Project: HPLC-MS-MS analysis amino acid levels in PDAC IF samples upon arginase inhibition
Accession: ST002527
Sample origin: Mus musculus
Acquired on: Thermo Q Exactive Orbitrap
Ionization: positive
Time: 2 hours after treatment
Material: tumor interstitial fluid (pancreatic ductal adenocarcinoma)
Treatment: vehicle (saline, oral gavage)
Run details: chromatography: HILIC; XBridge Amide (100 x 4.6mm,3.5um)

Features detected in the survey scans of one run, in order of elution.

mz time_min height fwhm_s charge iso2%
213.9340 7.59 1.0e5 33 - -
314.0604 7.59 8.4e4 9 - -
238.0622 7.59 8.3e4 7 - -
311.0338 7.59 7.4e4 11 - -
289.0523 7.59 7.3e4 10 - -
275.9653 7.59 6.6e4 6 - -
239.9767 7.59 6.4e4 20 - -
120.0554 7.59 5.7e4 14 - -
185.0917 7.59 4.8e4 10 - -
199.0387 7.61 6.3e5 30 - -
177.1366 7.61 5.2e5 11 - -
320.3012 7.61 4.8e5 7 - -
209.9958 7.61 4.5e5 13 - -
263.2437 7.61 4.2e5 10 1 -
155.0748 7.61 4.2e5 11 - -
162.0758 7.61 3.7e5 13 - -
231.9835 7.61 3.5e5 10 - -
183.0612 7.61 3.1e5 30 - -
255.1838 7.61 3.0e5 7 - -
245.1491 7.61 2.4e5 24 - -
260.0439 7.61 2.1e5 28 - -
185.0209 7.61 1.9e5 30 - -
225.9696 7.61 1.8e5 13 - -
295.0662 7.61 1.2e5 11 - -
300.1199 7.61 1.2e5 11 - -
364.2442 7.61 1.1e5 8 - -
298.0124 7.61 1.0e5 8 - -
248.0259 7.61 1.0e5 9 - -
181.0946 7.61 9.2e4 8 - -
289.9421 7.61 9.1e4 10 - -
247.1759 7.61 8.7e4 6 - -
183.0242 7.61 8.6e4 27 - -
373.9977 7.61 8.5e4 10 - -
117.4908 7.61 8.2e4 10 - -
118.6860 7.61 7.8e4 10 - -
285.9817 7.61 7.8e4 10 - -
60.0573 7.61 7.7e4 36 - -
245.1141 7.61 6.4e4 27 - -
137.9432 7.61 6.1e4 11 - -
111.0589 7.61 5.9e4 7 - -
371.0651 7.61 5.9e4 6 - -
233.9813 7.61 4.5e4 7 - -
108.0597 7.61 4.4e4 8 - -
138.9381 7.64 2.9e5 21 - -
191.1751 7.64 1.9e5 7 - -
200.9963 7.64 1.4e5 37 - -
157.0389 7.64 1.1e5 8 - -
191.1498 7.64 9.6e4 6 - -
220.9411 7.64 9.5e4 11 - -
63.0172 7.64 9.4e4 10 - -
136.9609 7.64 9.1e4 10 - -
244.1108 7.64 8.6e4 7 - -
208.1620 7.64 7.1e4 43 - -
122.9451 7.64 6.3e4 21 - -
214.0002 7.64 6.1e4 7 - -
110.0600 7.64 5.1e4 18 - -
270.0078 7.64 4.3e4 7 - -
74.0963 7.66 6.8e5 23 - -
118.0930 7.66 4.7e5 11 - -
118.0383 7.66 4.1e5 13 - -
118.1013 7.66 3.7e5 7 - -
216.0538 7.66 3.3e5 10 - -
222.0708 7.66 2.7e5 8 - -
240.1087 7.66 2.6e5 11 - -
182.0576 7.66 2.5e5 8 - -
262.9815 7.66 1.9e5 20 - -
298.0569 7.66 1.9e5 8 - -
238.0447 7.66 1.5e5 8 - -
166.1070 7.66 1.4e5 10 - -
122.9642 7.66 1.3e5 20 - -
276.0749 7.66 1.3e5 10 - -
314.0305 7.66 1.1e5 8 - -
160.9010 7.66 9.2e4 19 - -
158.9959 7.66 7.3e4 28 - -
161.9925 7.66 5.0e4 13 - -
62.9818 7.66 3.9e4 11 - -
321.2013 7.68 8.6e5 7 1 -
237.9784 7.68 6.1e5 24 - -
218.9429 7.68 5.6e5 19 - -
202.9689 7.68 4.8e5 20 - -
199.0009 7.68 3.8e5 33 - -
278.9550 7.68 3.8e5 19 - -
196.9519 7.68 3.2e5 24 - -
186.9950 7.68 2.7e5 21 - -
176.1455 7.68 2.0e5 11 - -
205.1195 7.68 1.6e5 6 - -
234.9167 7.68 1.5e5 11 - -
207.9978 7.68 1.2e5 8 - -
144.9272 7.68 1.2e5 10 - -
284.9717 7.68 8.9e4 11 - -
240.9991 7.68 7.5e4 19 - -
97.9914 7.68 7.2e4 16 - -
300.9454 7.68 6.5e4 13 - -
296.9271 7.68 5.6e4 13 - -
241.0588 7.68 4.2e4 20 - -
204.1307 7.71 5.6e5 11 - -
294.9287 7.71 1.7e5 20 - -
222.1829 7.71 1.5e5 7 - -
118.0696 7.71 1.1e5 11 - -
206.0271 7.71 9.3e4 23 - -
